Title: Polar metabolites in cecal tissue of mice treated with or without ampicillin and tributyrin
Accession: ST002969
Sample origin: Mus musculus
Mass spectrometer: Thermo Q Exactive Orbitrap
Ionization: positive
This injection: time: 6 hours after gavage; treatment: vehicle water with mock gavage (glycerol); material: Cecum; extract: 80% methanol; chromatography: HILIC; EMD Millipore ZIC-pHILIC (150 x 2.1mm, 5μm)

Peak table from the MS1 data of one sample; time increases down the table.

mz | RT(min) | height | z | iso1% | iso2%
804.552 | 3.18 | 2.1e5 | - | - | -
685.576 | 3.18 | 9.7e4 | - | - | -
162.055 | 3.21 | 7.0e5 | 1 | 12 | -
139.098 | 3.21 | 9.7e4 | - | - | -
537.285 | 3.24 | 7.6e4 | - | - | -
124.052 | 3.27 | 3.9e5 | 1 | 8 | -
61.040 | 3.27 | 2.4e5 | - | - | -
154.097 | 3.30 | 4.2e5 | - | - | -
228.196 | 3.30 | 2.2e5 | - | - | -
128.071 | 3.30 | 7.0e4 | - | - | -
153.066 | 3.33 | 5.0e5 | 1 | 9 | -
125.062 | 3.33 | 9.7e4 | - | - | -
79.041 | 3.33 | 9.0e4 | - | - | -
537.259 | 3.33 | 8.2e4 | - | - | -
772.526 | 3.33 | 7.7e4 | - | - | -
717.525 | 3.33 | 6.7e4 | - | - | -
736.527 | 3.33 | 6.4e4 | - | - | -
72.995 | 3.36 | 1.7e5 | - | - | -
746.512 | 3.36 | 6.7e4 | - | - | -
774.539 | 3.39 | 1.8e5 | - | - | -
765.525 | 3.39 | 1.2e5 | - | - | -
168.096 | 3.45 | 8.1e4 | - | - | -
258.116 | 3.48 | 3.3e5 | - | - | -
738.506 | 3.49 | 6.8e4 | - | - | -
535.270 | 3.52 | 1.2e5 | - | - | -
72.995 | 3.54 | 1.5e5 | - | - | -
246.152 | 3.54 | 1.3e5 | - | - | -
204.069 | 3.57 | 8.7e4 | - | - | -
147.076 | 3.57 | 8.0e4 | - | - | -
611.355 | 3.58 | 6.9e4 | - | - | -
453.299 | 3.58 | 6.4e4 | - | - | -
107.070 | 3.60 | 7.5e4 | - | - | -
132.077 | 3.60 | 7.3e4 | - | - | -
663.453 | 3.61 | 7.6e4 | - | - | -
100.075 | 3.66 | 6.7e5 | - | - | -
164.070 | 3.66 | 9.9e4 | - | - | -
158.154 | 3.66 | 8.7e4 | - | - | -
207.159 | 3.66 | 7.0e4 | - | - | -
146.060 | 3.69 | 1.4e5 | - | - | -
117.102 | 3.69 | 7.8e4 | - | - | -
690.563 | 3.88 | 8.4e4 | - | - | -
730.595 | 3.94 | 6.7e4 | - | - | -
143.081 | 3.97 | 1.6e5 | - | - | -
340.085 | 3.97 | 9.4e4 | - | - | -
186.058 | 3.97 | 8.5e4 | - | - | -
163.133 | 4.00 | 1.8e5 | - | - | -
72.996 | 4.00 | 1.5e5 | - | - | -
625.518 | 4.06 | 6.0e5 | 1 | 46 | -
860.535 | 4.06 | 1.9e5 | - | - | -
702.565 | 4.06 | 1.6e5 | - | - | -
548.325 | 4.06 | 7.9e4 | - | - | -
272.131 | 4.09 | 5.6e5 | 1 | 16 | 5
96.044 | 4.09 | 4.0e5 | - | - | -
600.506 | 4.09 | 4.1e5 | - | - | -
874.542 | 4.09 | 1.1e5 | 1 | 46 | -
624.506 | 4.09 | 1.0e5 | - | - | -
594.376 | 4.09 | 6.4e4 | 1 | 61 | -
276.138 | 4.12 | 9.8e4 | - | - | -
859.531 | 4.12 | 3.0e5 | - | - | -
597.487 | 4.12 | 2.0e5 | - | - | -
689.558 | 4.12 | 1.7e5 | - | - | -
861.545 | 4.12 | 1.5e5 | - | - | -
480.404 | 4.12 | 9.4e4 | - | - | -
857.516 | 4.12 | 8.7e4 | - | - | -
456.405 | 4.12 | 6.9e4 | 1 | 31 | -
339.053 | 4.15 | 2.9e5 | - | - | -
89.071 | 4.15 | 1.1e5 | - | - | -
623.503 | 4.15 | 2.4e5 | - | - | -
651.534 | 4.15 | 1.5e5 | - | - | -
356.080 | 4.18 | 4.5e5 | 1 | 17 | 4
105.110 | 4.18 | 8.0e4 | - | - | -
474.357 | 4.18 | 6.4e5 | - | - | -
598.490 | 4.18 | 9.2e4 | - | - | -
373.106 | 4.21 | 1.4e5 | - | - | -
601.519 | 4.22 | 4.0e5 | 1 | 49 | -
863.562 | 4.22 | 1.2e5 | - | - | -
862.551 | 4.22 | 9.1e4 | - | - | -
855.575 | 4.22 | 6.3e4 | - | - | -
276.196 | 4.24 | 2.1e5 | 1 | 19 | -
119.089 | 4.24 | 1.0e5 | - | - | -
154.050 | 4.24 | 7.8e4 | - | - | -
603.534 | 4.25 | 3.3e5 | 1 | 47 | -
475.361 | 4.25 | 2.2e5 | - | - | -
190.053 | 4.27 | 5.9e5 | 1 | 7 | 4
233.915 | 4.27 | 8.8e4 | - | - | -
235.913 | 4.27 | 7.3e4 | - | - | -
166.050 | 4.27 | 7.1e4 | - | - | -
853.562 | 4.28 | 1.6e5 | - | - | -
675.543 | 4.28 | 1.3e5 | 1 | 44 | -
578.522 | 4.28 | 1.1e5 | - | - | -
864.568 | 4.28 | 8.0e4 | - | - | -
506.348 | 4.28 | 7.7e4 | 1 | 28 | -
454.389 | 4.31 | 3.2e5 | - | - | -
854.571 | 4.31 | 1.5e5 | - | - | -
858.522 | 4.31 | 7.5e4 | - | - | -
120.065 | 4.33 | 6.8e4 | - | - | -
575.503 | 4.34 | 6.5e5 | 1 | 45 | -
852.558 | 4.34 | 3.2e5 | - | - | -
835.532 | 4.34 | 2.9e5 | - | - | -
840.573 | 4.34 | 2.6e5 | 1 | 59 | -
577.519 | 4.34 | 2.3e5 | - | - | -
584.262 | 4.34 | 1.5e5 | - | - | -
573.487 | 4.34 | 9.0e4 | - | - | -
257.081 | 4.36 | 1.1e5 | - | - | -
810.526 | 4.37 | 1.3e5 | - | - | -
455.392 | 4.37 | 1.1e5 | - | - | -
834.528 | 4.37 | 9.3e4 | - | - | -
204.105 | 4.39 | 3.9e5 | 1 | 11 | -
210.087 | 4.39 | 7.3e4 | - | - | -
234.133 | 4.42 | 8.3e4 | - | - | -
85.076 | 4.45 | 9.4e4 | - | - | -
103.086 | 4.45 | 7.5e4 | - | - | -
452.373 | 4.46 | 6.3e5 | - | - | -
814.554 | 4.46 | 2.7e5 | - | - | -
721.584 | 4.46 | 1.0e5 | 1 | 40 | -
605.549 | 4.46 | 6.6e4 | 1 | 59 | -
581.436 | 4.46 | 6.5e4 | - | - | -
578.417 | 4.49 | 7.5e4 | - | - | -
791.561 | 4.52 | 3.3e5 | - | - | -
789.546 | 4.52 | 2.6e5 | - | - | -
815.560 | 4.52 | 9.8e4 | - | - | -
786.530 | 4.52 | 8.9e4 | - | - | -
453.376 | 4.55 | 1.9e5 | - | - | -
580.433 | 4.55 | 1.7e5 | - | - | -
762.529 | 4.55 | 8.1e4 | - | - | -
64.016 | 4.61 | 3.2e5 | - | - | -
428.373 | 4.61 | 3.2e5 | 1 | 29 | -
190.144 | 4.61 | 2.6e5 | - | - | -
122.027 | 4.61 | 2.3e5 | - | - | -
139.112 | 4.61 | 1.6e5 | - | - | -
260.131 | 4.61 | 1.5e5 | - | - | -
94.929 | 4.61 | 1.0e5 | - | - | -
144.927 | 4.61 | 6.9e4 | - | - | -
160.901 | 4.61 | 6.3e4 | - | - | -
450.358 | 4.61 | 2.2e5 | 1 | 38 | -
447.310 | 4.61 | 9.7e4 | - | - | -
552.402 | 4.64 | 2.8e5 | - | - | -
470.131 | 4.64 | 2.5e5 | 1 | 22 | -
786.527 | 4.64 | 7.4e4 | - | - | -
264.126 | 4.67 | 9.0e4 | - | - | -
719.570 | 4.67 | 1.9e5 | 1 | 38 | -
446.326 | 4.67 | 1.9e5 | 1 | 31 | -
572.371 | 4.67 | 1.7e5 | 1 | 30 | -
235.108 | 4.70 | 3.3e5 | 1 | 12 | -
124.087 | 4.70 | 3.1e5 | - | - | -
126.022 | 4.70 | 2.2e5 | - | - | -
206.139 | 4.70 | 1.9e5 | - | - | -
282.137 | 4.70 | 1.6e5 | - | - | -
464.283 | 4.70 | 4.5e5 | 1 | 25 | -
500.304 | 4.70 | 2.8e5 | 1 | 34 | -
570.357 | 4.70 | 2.6e5 | - | - | -
562.327 | 4.70 | 2.2e5 | 1 | 46 | -
502.157 | 4.70 | 1.4e5 | - | - | -
455.315 | 4.70 | 1.3e5 | - | - | -
735.458 | 4.70 | 9.9e4 | - | - | -
469.135 | 4.70 | 9.1e4 | - | - | -
408.311 | 4.73 | 4.6e5 | 1 | 27 | -
331.205 | 4.73 | 2.3e5 | 1 | 19 | -
182.129 | 4.73 | 1.3e5 | - | - | -
74.071 | 4.73 | 9.7e4 | - | - | -
60.056 | 4.73 | 8.5e4 | - | - | -
302.305 | 4.73 | 7.6e4 | - | - | -
548.371 | 4.73 | 6.0e5 | 1 | 34 | -
538.386 | 4.73 | 4.9e5 | 1 | 32 | -
550.386 | 4.73 | 4.8e5 | - | - | -
506.361 | 4.73 | 4.4e5 | - | - | -
517.331 | 4.73 | 3.1e5 | - | - | -
482.294 | 4.73 | 2.4e5 | - | - | -
536.371 | 4.73 | 1.5e5 | - | - | -
553.406 | 4.73 | 1.4e5 | - | - | -
798.589 | 4.73 | 1.4e5 | - | - | -
398.326 | 4.76 | 7.0e5 | 1 | 29 | -
60.044 | 4.76 | 4.2e5 | - | - | -
216.069 | 4.76 | 1.9e5 | - | - | -
245.186 | 4.76 | 1.9e5 | - | - | -
72.996 | 4.76 | 1.9e5 | - | - | -
333.263 | 4.76 | 1.4e5 | - | - | -
142.123 | 4.76 | 1.4e5 | - | - | -
386.326 | 4.76 | 1.3e5 | - | - | -
422.326 | 4.76 | 1.2e5 | - | - | -
160.133 | 4.76 | 6.8e4 | - | - | -
279.123 | 4.76 | 6.6e4 | - | - | -
297.242 | 4.76 | 6.3e4 | - | - | -
542.324 | 4.76 | 7.7e5 | - | - | -
490.352 | 4.76 | 5.8e5 | 1 | 25 | -
470.384 | 4.76 | 2.2e5 | - | - | -
550.341 | 4.76 | 1.8e5 | - | - | -
707.426 | 4.76 | 1.3e5 | - | - | -
226.180 | 4.79 | 6.8e5 | - | - | -
236.095 | 4.79 | 6.3e5 | - | - | -
124.052 | 4.79 | 4.8e5 | - | - | -
124.043 | 4.79 | 4.0e5 | - | - | -
370.295 | 4.79 | 2.7e5 | 1 | 18 | -
97.039 | 4.79 | 2.5e5 | - | - | -
231.170 | 4.79 | 2.5e5 | - | - | -
247.166 | 4.79 | 2.2e5 | - | - | -
343.295 | 4.79 | 2.0e5 | - | - | -
396.311 | 4.79 | 2.0e5 | 1 | 23 | -
164.082 | 4.79 | 1.8e5 | - | - | -
348.274 | 4.79 | 1.7e5 | - | - | -
